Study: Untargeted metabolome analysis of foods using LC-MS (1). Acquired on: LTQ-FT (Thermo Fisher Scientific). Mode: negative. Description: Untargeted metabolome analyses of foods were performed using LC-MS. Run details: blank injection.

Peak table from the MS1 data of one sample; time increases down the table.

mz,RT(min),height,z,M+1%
394.600,59.66,1.0e3,-,-
920.710,59.66,7.2e2,-,-
613.797,59.72,2.1e3,-,-
690.519,59.72,2.0e3,-,-
789.158,59.72,1.3e3,-,-
394.590,59.72,8.8e2,-,-
552.416,59.72,7.1e2,-,-
502.202,59.72,6.8e2,-,-
424.937,59.72,6.5e2,-,-
311.166,59.72,5.9e2,-,-
303.197,59.72,5.2e2,-,-
460.366,59.78,7.7e2,-,-
613.822,59.83,1.8e3,-,-
424.955,59.89,9.7e2,-,-
789.194,59.95,1.4e3,-,-
690.510,59.95,5.4e2,-,-
613.840,60.00,1.6e3,-,-
424.971,60.00,5.5e2,-,-
789.208,60.06,1.6e3,-,-
552.454,60.06,1.4e3,-,-
394.612,60.06,1.2e3,-,-
424.966,60.06,1.1e3,-,-
552.424,60.12,1.3e3,-,-
421.222,60.29,7.1e2,-,-
552.426,60.34,1.3e3,-,-
424.946,60.34,1.1e3,-,-
275.167,60.34,8.7e2,-,-
303.197,60.40,7.0e2,-,-
387.217,60.40,6.2e2,-,-
219.844,60.40,5.9e2,-,-
403.248,60.40,5.8e2,-,-
789.174,60.46,1.5e3,-,-
394.593,60.46,9.6e2,-,-
367.191,60.46,7.0e2,-,-
453.248,60.46,5.5e2,-,-
211.096,60.51,5.1e2,-,-
690.536,60.57,2.1e3,-,-
613.814,60.57,1.9e3,-,-
552.435,60.57,1.2e3,-,-
394.600,60.57,1.1e3,-,-
